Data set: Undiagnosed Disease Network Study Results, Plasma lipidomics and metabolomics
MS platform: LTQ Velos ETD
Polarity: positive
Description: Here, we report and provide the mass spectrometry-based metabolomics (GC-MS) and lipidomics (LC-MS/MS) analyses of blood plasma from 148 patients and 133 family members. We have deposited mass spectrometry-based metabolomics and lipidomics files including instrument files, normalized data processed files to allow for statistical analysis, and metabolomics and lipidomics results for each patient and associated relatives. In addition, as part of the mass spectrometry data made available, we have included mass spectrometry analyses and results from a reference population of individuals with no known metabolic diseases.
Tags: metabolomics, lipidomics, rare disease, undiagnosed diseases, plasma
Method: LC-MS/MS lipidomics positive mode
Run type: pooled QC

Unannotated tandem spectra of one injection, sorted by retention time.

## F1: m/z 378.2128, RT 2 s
peaks <- data.frame(mass = c(97.031, 99.078, 101.080, 111.132, 113.089, 115.035, 123.130, 139.062, 141.105, 157.146, 159.079, 203.069, 248.200, 318.168, 320.272, 342.233, 343.222, 361.200),
  ab = c(641, 844, 232, 311, 323, 512, 333, 132, 265, 741, 146, 147, 326, 155, 133, 152, 249, 1000))

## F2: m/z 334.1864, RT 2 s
peaks <- data.frame(mass = c(99.103, 101.111, 113.123, 123.095, 131.075, 141.185, 149.126, 157.093, 167.131, 169.113, 171.223, 247.154, 274.137, 288.226, 289.254, 299.217, 316.241, 317.160),
  ab = c(165, 307, 150, 169, 126, 94, 142, 165, 199, 221, 209, 95, 88, 121, 144, 157, 376, 1000))

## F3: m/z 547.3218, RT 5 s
peaks <- data.frame(mass = c(327.272, 374.256, 417.204, 433.225, 443.271, 449.166, 459.241, 470.320, 471.365, 472.399, 487.257, 489.341, 503.331, 511.310, 512.305, 529.166, 530.185, 538.937),
  ab = c(110, 120, 582, 110, 125, 148, 230, 103, 143, 107, 338, 202, 110, 147, 323, 1000, 862, 132))

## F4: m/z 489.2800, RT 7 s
peaks <- data.frame(mass = c(257.162, 283.107, 359.280, 369.272, 389.290, 401.349, 415.236, 426.239, 429.249, 431.283, 445.281, 453.540, 454.352, 471.299, 472.255, 480.783, 481.385, 489.278),
  ab = c(69, 69, 228, 76, 65, 123, 81, 79, 109, 116, 96, 95, 186, 656, 590, 661, 107, 1000))

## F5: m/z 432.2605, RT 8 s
peaks <- data.frame(mass = c(99.029, 227.244, 289.012, 313.031, 320.975, 322.891, 345.072, 356.253, 373.237, 375.210, 382.290, 387.363, 389.148, 397.305, 398.232, 415.265, 416.199, 432.258),
  ab = c(50, 49, 56, 81, 51, 70, 91, 79, 119, 80, 51, 72, 69, 118, 109, 647, 1000, 219))

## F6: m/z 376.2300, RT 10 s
peaks <- data.frame(mass = c(97.038, 99.031, 101.111, 113.131, 114.993, 123.107, 141.038, 157.009, 169.124, 215.032, 246.271, 299.130, 301.089, 313.097, 331.186, 341.144, 358.085, 359.160),
  ab = c(89, 350, 51, 142, 71, 86, 66, 466, 90, 44, 64, 51, 55, 69, 60, 390, 172, 1000))

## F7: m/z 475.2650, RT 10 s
peaks <- data.frame(mass = c(109.148, 111.070, 113.046, 123.082, 157.133, 169.128, 303.294, 346.311, 399.324, 401.330, 413.341, 416.221, 425.312, 431.294, 441.155, 457.412, 458.454, 459.263),
  ab = c(36, 49, 54, 75, 62, 47, 36, 108, 70, 38, 51, 40, 36, 34, 236, 33, 188, 1000))

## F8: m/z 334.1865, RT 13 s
peaks <- data.frame(mass = c(101.125, 109.144, 111.052, 113.082, 131.114, 157.166, 167.176, 169.127, 171.203, 204.143, 215.109, 246.214, 257.164, 274.198, 288.190, 299.244, 316.179, 317.220),
  ab = c(216, 163, 228, 221, 114, 194, 102, 298, 251, 66, 99, 75, 57, 134, 84, 266, 334, 1000))

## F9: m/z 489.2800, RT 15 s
peaks <- data.frame(mass = c(181.086, 211.090, 255.158, 341.195, 357.219, 359.230, 389.274, 391.073, 401.299, 412.423, 429.291, 431.317, 445.363, 454.366, 471.221, 472.284, 480.708, 481.337),
  ab = c(135, 134, 189, 131, 159, 215, 154, 133, 297, 144, 270, 201, 144, 325, 993, 1000, 955, 203))

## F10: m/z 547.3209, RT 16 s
peaks <- data.frame(mass = c(245.191, 255.122, 374.255, 417.227, 427.181, 449.152, 457.211, 459.259, 470.184, 471.166, 473.336, 487.312, 489.372, 503.485, 511.454, 512.375, 529.207, 530.273),
  ab = c(111, 106, 138, 630, 200, 161, 154, 258, 130, 162, 131, 317, 206, 184, 164, 332, 1000, 919))

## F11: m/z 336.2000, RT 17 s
peaks <- data.frame(mass = c(99.092, 101.123, 111.106, 113.122, 115.084, 123.097, 164.184, 169.142, 189.054, 272.763, 276.185, 278.230, 285.246, 290.294, 301.201, 308.377, 318.258, 319.197),
  ab = c(67, 122, 82, 84, 166, 80, 69, 61, 60, 68, 196, 73, 58, 101, 107, 69, 1000, 371))

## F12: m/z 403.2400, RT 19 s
peaks <- data.frame(mass = c(123.086, 197.153, 255.195, 271.087, 283.299, 305.250, 326.249, 329.171, 343.224, 345.266, 357.427, 358.299, 359.269, 361.219, 367.284, 368.236, 385.229, 386.192),
  ab = c(85, 59, 63, 136, 225, 65, 143, 198, 119, 69, 96, 66, 47, 52, 91, 88, 1000, 797))

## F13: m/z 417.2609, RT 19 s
peaks <- data.frame(mass = c(97.029, 99.070, 111.129, 113.053, 115.156, 123.095, 137.143, 141.138, 157.124, 288.272, 341.094, 355.219, 358.283, 367.236, 373.219, 383.177, 400.372, 401.223),
  ab = c(72, 115, 44, 66, 33, 37, 33, 37, 87, 32, 104, 81, 63, 37, 68, 182, 174, 1000))

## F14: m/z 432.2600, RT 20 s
peaks <- data.frame(mass = c(99.121, 125.057, 275.132, 285.173, 303.287, 313.150, 320.890, 333.219, 370.158, 373.255, 375.271, 387.259, 389.383, 391.160, 397.295, 398.205, 415.240, 416.216),
  ab = c(51, 62, 61, 51, 75, 49, 72, 52, 53, 136, 71, 87, 65, 56, 111, 100, 641, 1000))

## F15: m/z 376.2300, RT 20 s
peaks <- data.frame(mass = c(95.131, 97.118, 99.062, 101.076, 113.097, 115.103, 123.122, 157.093, 169.064, 171.160, 299.128, 301.101, 313.208, 316.216, 331.257, 341.264, 358.301, 359.184),
  ab = c(43, 88, 379, 65, 70, 51, 47, 473, 66, 40, 74, 49, 50, 49, 53, 352, 163, 1000))

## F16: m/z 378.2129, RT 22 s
peaks <- data.frame(mass = c(95.110, 97.122, 99.045, 111.041, 113.113, 115.057, 123.121, 137.116, 141.090, 142.068, 155.073, 157.064, 248.090, 290.355, 333.295, 343.299, 360.155, 361.218),
  ab = c(126, 437, 556, 360, 313, 528, 189, 116, 292, 152, 159, 474, 395, 124, 129, 145, 756, 1000))

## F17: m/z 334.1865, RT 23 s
peaks <- data.frame(mass = c(97.030, 99.130, 101.137, 109.134, 113.139, 115.068, 123.047, 131.110, 149.148, 157.146, 167.153, 169.152, 171.138, 204.137, 257.093, 299.274, 316.192, 317.138),
  ab = c(470, 171, 228, 155, 248, 311, 141, 111, 126, 242, 204, 232, 310, 134, 104, 182, 495, 1000))

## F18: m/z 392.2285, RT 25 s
peaks <- data.frame(mass = c(97.043, 99.093, 101.093, 109.018, 111.070, 113.096, 115.035, 122.981, 157.095, 169.133, 171.097, 262.172, 329.301, 332.254, 341.204, 357.212, 374.145, 375.126),
  ab = c(190, 228, 101, 84, 67, 260, 121, 114, 209, 109, 69, 71, 72, 105, 66, 206, 488, 1000))

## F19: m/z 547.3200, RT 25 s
peaks <- data.frame(mass = c(269.155, 303.159, 415.269, 417.218, 427.291, 453.285, 459.320, 470.216, 471.173, 473.184, 487.364, 489.261, 501.385, 503.276, 512.421, 528.673, 529.422, 530.299),
  ab = c(154, 140, 181, 635, 211, 169, 311, 161, 190, 155, 341, 207, 167, 198, 364, 200, 1000, 793))

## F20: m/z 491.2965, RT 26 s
peaks <- data.frame(mass = c(99.136, 109.074, 111.041, 113.029, 123.115, 139.087, 157.089, 169.185, 171.176, 362.151, 404.226, 415.304, 417.269, 429.275, 432.264, 457.188, 474.359, 475.228),
  ab = c(86, 91, 104, 162, 165, 131, 183, 93, 84, 439, 86, 168, 100, 95, 449, 397, 615, 1000))

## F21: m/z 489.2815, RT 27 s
peaks <- data.frame(mass = c(195.202, 227.118, 319.327, 329.236, 359.144, 369.259, 391.138, 401.217, 415.315, 429.123, 431.294, 443.459, 445.340, 453.366, 454.244, 471.217, 472.298, 480.890),
  ab = c(71, 73, 68, 148, 227, 79, 70, 211, 76, 118, 102, 164, 144, 90, 260, 1000, 673, 833))

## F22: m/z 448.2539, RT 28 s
peaks <- data.frame(mass = c(97.129, 99.109, 111.149, 113.016, 115.069, 123.126, 141.108, 157.030, 169.068, 187.041, 229.162, 318.173, 371.171, 385.246, 403.282, 413.114, 430.321, 431.238),
  ab = c(129, 156, 86, 167, 133, 162, 128, 143, 264, 83, 86, 334, 124, 100, 102, 327, 211, 1000))

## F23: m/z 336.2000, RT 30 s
peaks <- data.frame(mass = c(83.020, 99.110, 101.114, 114.967, 123.088, 157.052, 164.168, 222.211, 248.250, 276.163, 278.189, 285.223, 290.291, 294.160, 300.071, 301.259, 318.217, 319.196),
  ab = c(53, 71, 130, 116, 78, 82, 49, 68, 61, 60, 88, 120, 66, 59, 116, 109, 1000, 451))

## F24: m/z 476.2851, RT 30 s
peaks <- data.frame(mass = c(123.076, 265.113, 291.140, 347.165, 375.265, 377.267, 389.304, 400.057, 401.428, 402.910, 417.114, 419.309, 431.258, 433.211, 441.223, 442.260, 459.192, 460.217),
  ab = c(64, 63, 78, 160, 52, 78, 97, 104, 57, 97, 209, 141, 70, 88, 105, 115, 1000, 703))

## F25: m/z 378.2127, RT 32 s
peaks <- data.frame(mass = c(95.084, 97.107, 101.050, 111.142, 113.135, 115.004, 123.103, 125.160, 141.146, 142.064, 155.057, 157.138, 159.114, 171.162, 248.216, 343.132, 360.251, 361.192),
  ab = c(205, 358, 229, 248, 304, 386, 266, 132, 419, 129, 129, 521, 126, 173, 431, 260, 698, 1000))

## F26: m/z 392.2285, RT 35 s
peaks <- data.frame(mass = c(97.094, 99.103, 111.150, 113.002, 115.086, 123.131, 127.057, 149.108, 157.032, 169.004, 171.112, 262.226, 329.078, 332.194, 347.243, 357.299, 374.190, 375.144),
  ab = c(220, 286, 91, 293, 127, 79, 124, 76, 314, 130, 88, 101, 138, 103, 86, 269, 563, 1000))

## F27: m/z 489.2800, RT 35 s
peaks <- data.frame(mass = c(195.168, 269.182, 343.142, 357.371, 359.105, 373.139, 385.153, 401.133, 412.366, 429.332, 431.175, 453.397, 454.338, 457.312, 471.260, 472.336, 477.893, 480.820),
  ab = c(76, 85, 85, 75, 271, 78, 97, 107, 75, 202, 82, 80, 160, 83, 1000, 730, 100, 767))

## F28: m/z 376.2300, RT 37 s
peaks <- data.frame(mass = c(97.127, 99.033, 111.110, 113.051, 115.133, 123.044, 141.178, 157.062, 169.098, 171.184, 299.195, 301.156, 313.246, 316.254, 331.323, 341.116, 358.362, 359.181),
  ab = c(83, 337, 66, 67, 124, 63, 52, 459, 65, 46, 69, 48, 54, 58, 58, 364, 202, 1000))

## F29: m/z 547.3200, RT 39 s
peaks <- data.frame(mass = c(255.255, 357.115, 373.083, 417.240, 427.281, 443.208, 449.281, 459.322, 472.942, 487.251, 489.328, 503.383, 511.705, 512.377, 528.154, 529.418, 530.430, 538.563),
  ab = c(129, 115, 147, 656, 170, 129, 137, 145, 227, 244, 183, 187, 143, 354, 118, 1000, 846, 176))

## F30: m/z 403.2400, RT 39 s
peaks <- data.frame(mass = c(123.106, 211.195, 213.137, 255.106, 271.036, 283.231, 284.195, 315.202, 326.231, 329.189, 343.205, 345.316, 357.273, 358.295, 367.321, 368.139, 385.291, 386.189),
  ab = c(76, 67, 65, 145, 153, 164, 77, 83, 141, 193, 188, 109, 136, 84, 122, 101, 1000, 822))
